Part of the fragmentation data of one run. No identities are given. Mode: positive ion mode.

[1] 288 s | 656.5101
155.1073; 37 / 383.2397; 332 / 467.3716; 458 / 597.3645; 31 / 621.4151; 35 / 656.5089; 999

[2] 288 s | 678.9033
126.0555; 62 / 127.0375; 41 / 179.0350; 110 / 184.0690; 137 / 185.0665; 50 / 186.0733; 163 / 204.0864; 579 / 215.0560; 188
232.0834; 56 / 256.0907; 191 / 264.2651; 190 / 264.2813; 90 / 274.0924; 599 / 274.1157; 91 / 292.0983; 251 / 292.1169; 94
520.5042; 999 / 524.3459; 42 / 538.5071; 85 / 669.8871; 95 / 669.9164; 190 / 678.9075; 772

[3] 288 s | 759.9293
138.0565; 66 / 168.0635; 58 / 186.0797; 67 / 197.0424; 66 / 204.0868; 173 / 232.0898; 39 / 264.2719; 234 / 274.0909; 561
282.2783; 46 / 292.1020; 541 / 366.1369; 410 / 454.1555; 317 / 502.4963; 73 / 520.5074; 661 / 524.3379; 49 / 533.3577; 93
538.5104; 60 / 605.3849; 46 / 614.3777; 376 / 657.2054; 83 / 657.2324; 208 / 657.2581; 51 / 658.2450; 52 / 682.5542; 103
682.5809; 36 / 700.5874; 95 / 750.9180; 55 / 759.9288; 999

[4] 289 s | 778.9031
184.0739; 80 / 185.0789; 19 / 252.2572; 18 / 264.2678; 78 / 338.2835; 20 / 366.1273; 21 / 441.2755; 17 / 502.4807; 12
502.4988; 62 / 520.5029; 113 / 538.5219; 52 / 624.3491; 209 / 624.8371; 14 / 624.8626; 21 / 626.1678; 28 / 633.3461; 254
633.8481; 35 / 695.1564; 33 / 695.1842; 75 / 695.2038; 29 / 720.5136; 45 / 728.1875; 30 / 761.4319; 15 / 761.9266; 31
769.8834; 91 / 769.9169; 54 / 770.3943; 23 / 778.9006; 999

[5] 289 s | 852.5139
575.4992; 123 / 601.5158; 999 / 834.5934; 42 / 835.4937; 221 / 852.5249; 513

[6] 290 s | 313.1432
59.0670; 67 / 91.0557; 783 / 123.0790; 44 / 142.0892; 47 / 149.0239; 999 / 205.0843; 333 / 222.1211; 64 / 239.0655; 57
296.1901; 98 / 296.2292; 59 / 313.1402; 535

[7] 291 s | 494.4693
59.0639; 206 / 97.0668; 20 / 102.1312; 103 / 103.1300; 21 / 104.0699; 34 / 149.0242; 16 / 309.1212; 24 / 365.1675; 39
421.2387; 97 / 434.3544; 28 / 449.3824; 43 / 449.3950; 14 / 459.3872; 58 / 477.3109; 192 / 477.3839; 29 / 494.4643; 999

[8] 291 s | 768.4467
138.0537; 99 / 143.1522; 161 / 167.0328; 101 / 184.0732; 187 / 204.0823; 219 / 204.0955; 123 / 264.2666; 198 / 274.0895; 919
292.0968; 520 / 292.1135; 280 / 366.1345; 504 / 454.1539; 179 / 454.1773; 107 / 502.5022; 314 / 520.4988; 427 / 520.5206; 312
538.5099; 156 / 538.5295; 156 / 585.4553; 190 / 614.3795; 236 / 657.2156; 330 / 657.2567; 316 / 682.5381; 117 / 682.5662; 234
700.5691; 148 / 709.4254; 149 / 759.9169; 999 / 759.9447; 408

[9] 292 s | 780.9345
88.1122; 46 / 184.0709; 999 / 204.0847; 71 / 316.0909; 88 / 316.1122; 132 / 334.1124; 526 / 366.1364; 47 / 466.2615; 374
638.3970; 250 / 650.4245; 126

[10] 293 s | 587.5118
250.1765; 941 / 523.5142; 43 / 552.5137; 44 / 587.5132; 999

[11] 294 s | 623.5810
59.0631; 104 / 67.0568; 8 / 121.1055; 17 / 210.1851; 11 / 227.2154; 8 / 286.2476; 188 / 337.2874; 18 / 547.5153; 177
623.5821; 999

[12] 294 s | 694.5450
184.0727; 165 / 579.5359; 999 / 636.4924; 573 / 694.5377; 663

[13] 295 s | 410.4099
59.0636; 999 / 132.1398; 182 / 149.0227; 291 / 150.0246; 232 / 150.0336; 59 / 151.0288; 115 / 322.3157; 47 / 339.2446; 81
350.3471; 49 / 375.2849; 68 / 392.3151; 139 / 393.2668; 113 / 393.2780; 52 / 393.2975; 365 / 393.3239; 134 / 410.4100; 991

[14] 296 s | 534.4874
88.1132; 428 / 397.0421; 17 / 447.3864; 126 / 534.4877; 999

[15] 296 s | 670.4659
59.0633; 17 / 88.1103; 11 / 105.0718; 26 / 119.0827; 19 / 135.0794; 11 / 239.2375; 16 / 252.2033; 10 / 341.3027; 8
383.2422; 16 / 385.2907; 25 / 385.3068; 20 / 397.2521; 13 / 413.2834; 9 / 481.3925; 23 / 505.3513; 71 / 519.3834; 64
610.3251; 13 / 611.4022; 15 / 625.4109; 186 / 653.4050; 32 / 653.4274; 75 / 670.4684; 999

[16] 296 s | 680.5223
184.0725; 192 / 495.2664; 52 / 551.3235; 51 / 607.3924; 66 / 663.4490; 272 / 680.5205; 999

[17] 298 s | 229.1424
56.0594; 109 / 59.0617; 112 / 59.0747; 112 / 81.0736; 263 / 95.0975; 356 / 95.9675; 322 / 96.0842; 286 / 101.0600; 220
109.0951; 153 / 123.0830; 81 / 127.0801; 247 / 127.9515; 702 / 128.0816; 331 / 128.9568; 332 / 129.9870; 250 / 141.1168; 173
142.0892; 348 / 151.0660; 180 / 168.9957; 190 / 169.0880; 237 / 185.1029; 398 / 187.1475; 999 / 211.1680; 425 / 229.1423; 940

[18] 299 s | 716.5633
184.0721; 48 / 383.2417; 999 / 467.3732; 939 / 601.5131; 59 / 639.4769; 68 / 657.4504; 92 / 681.5269; 444 / 698.5725; 59
716.5650; 622

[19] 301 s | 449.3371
59.0639; 599 / 350.3446; 24 / 431.3827; 66 / 449.3368; 999

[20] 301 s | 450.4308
59.0628; 691 / 60.0642; 87 / 60.0820; 48 / 391.2800; 62 / 405.4092; 67 / 414.3733; 29 / 415.3896; 36 / 432.3894; 62
432.4105; 29 / 432.4311; 64 / 433.3282; 183 / 433.4019; 482 / 450.4259; 999

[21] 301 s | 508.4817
59.0631; 157 / 86.0911; 16 / 88.1177; 24 / 88.1257; 8 / 102.1265; 17 / 118.0887; 18 / 118.1223; 172 / 167.0673; 11
445.3664; 35 / 449.3912; 62 / 450.3965; 44 / 491.2906; 69 / 508.4761; 999

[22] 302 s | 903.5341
339.2858; 52 / 577.5207; 999 / 625.5091; 95 / 626.5172; 183 / 841.4750; 47

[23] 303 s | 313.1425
59.0629; 79 / 91.0564; 782 / 121.0258; 53 / 149.0225; 999 / 205.0858; 397 / 212.1318; 56 / 239.0756; 64 / 252.9931; 44
254.1371; 44 / 269.0350; 46 / 277.2267; 81 / 278.2193; 58 / 295.2209; 48 / 296.2288; 84

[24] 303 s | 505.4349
59.0630; 236 / 231.1318; 14 / 427.3590; 79 / 447.3834; 33 / 487.3826; 145 / 505.4369; 999

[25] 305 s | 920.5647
577.5198; 999 / 643.5175; 96 / 643.5399; 65 / 700.4788; 43 / 860.4891; 177 / 903.5373; 599 / 920.5732; 121

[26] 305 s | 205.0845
84.9953; 382 / 96.0973; 174 / 117.0566; 192 / 118.0837; 129 / 118.0892; 290 / 118.1246; 290 / 122.9390; 328 / 124.0830; 999
127.9554; 569 / 127.9603; 134 / 128.9581; 471 / 142.0893; 141 / 142.1019; 212 / 145.0879; 285 / 146.0969; 215 / 152.0766; 365
162.1036; 226 / 163.9643; 455 / 163.9742; 228 / 169.9697; 541 / 170.0911; 463 / 170.9675; 542 / 186.9941; 648 / 187.9872; 365
188.0972; 162 / 188.1107; 162 / 188.1296; 244 / 205.0829; 467

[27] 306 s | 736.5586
184.0730; 165 / 678.5057; 999 / 736.5592; 207

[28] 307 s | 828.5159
551.4935; 45 / 577.5197; 999 / 811.4902; 158 / 828.5188; 332

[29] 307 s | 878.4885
366.1393; 109 / 512.1947; 136 / 520.4982; 40 / 599.5039; 257 / 600.5079; 401 / 601.5087; 999 / 627.5259; 55 / 678.5118; 54
700.4942; 163 / 818.4471; 105 / 820.5502; 204 / 834.4769; 67 / 844.6160; 48 / 860.5987; 82 / 861.5394; 503 / 862.6268; 48
869.9690; 153 / 878.4835; 157

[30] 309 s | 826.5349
549.4875; 999 / 809.5174; 181 / 826.5463; 228

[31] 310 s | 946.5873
603.5353; 999 / 929.5513; 701 / 946.5736; 168

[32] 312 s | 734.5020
184.0728; 58 / 549.4880; 743 / 675.4388; 78 / 734.5031; 999

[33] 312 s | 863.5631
647.5041; 999 / 674.5233; 87 / 805.5696; 72 / 846.5287; 264

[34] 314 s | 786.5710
184.0724; 155 / 726.5024; 50 / 728.5214; 999 / 786.5784; 899

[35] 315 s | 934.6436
415.1759; 26 / 471.2377; 40 / 527.2976; 76 / 563.2236; 20 / 581.2410; 39 / 583.3722; 17 / 591.5330; 12 / 619.2883; 23
637.2988; 73 / 639.4215; 20 / 675.3588; 36 / 693.3607; 107 / 731.4134; 62 / 749.4260; 196 / 787.4753; 18 / 805.4868; 65
843.5477; 18 / 861.5562; 17 / 874.4824; 15 / 899.5911; 11 / 917.5509; 11 / 917.6061; 13 / 934.6406; 999

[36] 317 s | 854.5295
575.5034; 221 / 576.5070; 320 / 577.5106; 999 / 603.5335; 647 / 837.5327; 347

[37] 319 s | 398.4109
59.0626; 991 / 102.1255; 63 / 340.3596; 375 / 353.3603; 53 / 381.2303; 40 / 381.3543; 40 / 398.4099; 999

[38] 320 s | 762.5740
184.0722; 143 / 704.5217; 999 / 762.5734; 258

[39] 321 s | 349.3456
83.0867; 12 / 97.1024; 26 / 121.0971; 14 / 121.1079; 14 / 125.1374; 29 / 240.2309; 31 / 286.8785; 45 / 307.1786; 104
314.1785; 93 / 314.2720; 82 / 314.9257; 23 / 331.3253; 36 / 331.3404; 30 / 332.0090; 72 / 332.1839; 72 / 332.2773; 114
349.3462; 999

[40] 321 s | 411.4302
59.0607; 22 / 59.0694; 22 / 88.1148; 94 / 149.0163; 70 / 150.0214; 44 / 151.0219; 53 / 211.1435; 42 / 327.2909; 143
351.1775; 81 / 352.3515; 54 / 353.3081; 81 / 353.3232; 81 / 394.2819; 114 / 394.3309; 29 / 411.4288; 999

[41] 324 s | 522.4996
59.0645; 240 / 132.1395; 450 / 151.0758; 19 / 522.4965; 999

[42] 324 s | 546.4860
83.0886; 52 / 100.1143; 771 / 429.3761; 39 / 447.3910; 75 / 470.3587; 67 / 528.3375; 36 / 546.4891; 999

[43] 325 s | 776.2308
146.9819; 22 / 184.0708; 20 / 221.0851; 17 / 223.0635; 43 / 266.9994; 35 / 281.0505; 116 / 297.0819; 41 / 341.0181; 94
355.0703; 301 / 371.0994; 352 / 389.1084; 31 / 415.0337; 27 / 429.0916; 169 / 445.1215; 167 / 503.1054; 138 / 519.1357; 37
571.4770; 46 / 593.4529; 291 / 717.4453; 225 / 741.1907; 118 / 776.2271; 999

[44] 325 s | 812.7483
184.0736; 122 / 754.5360; 999

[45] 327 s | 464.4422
165.0902; 122 / 429.3730; 999 / 447.3813; 232 / 464.4442; 64

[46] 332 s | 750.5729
184.0729; 222 / 692.5223; 667 / 750.5645; 999

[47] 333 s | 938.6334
319.0736; 40 / 603.5389; 345 / 636.2492; 44 / 693.4416; 52 / 696.4532; 41 / 752.5152; 331 / 880.5789; 999 / 921.5953; 796
938.6267; 798

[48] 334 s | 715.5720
184.0729; 276 / 262.2555; 15 / 518.5042; 16 / 532.4432; 14 / 656.4324; 16 / 680.5398; 49 / 698.5532; 32 / 704.5219; 13
715.5685; 999

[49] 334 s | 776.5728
184.0726; 164 / 577.5123; 50 / 593.4535; 53 / 717.4437; 56 / 718.5378; 999 / 776.5699; 732

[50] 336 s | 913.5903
636.5410; 86 / 653.5485; 999 / 855.5724; 256 / 896.5706; 203 / 913.5853; 490

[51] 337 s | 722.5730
184.0728; 215 / 664.5232; 569 / 722.5667; 999

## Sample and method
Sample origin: Homo sapiens
Genotype: ACADM knockdown (shACADM4)
Strain: GSC 8-11
Material: cultured cells
Data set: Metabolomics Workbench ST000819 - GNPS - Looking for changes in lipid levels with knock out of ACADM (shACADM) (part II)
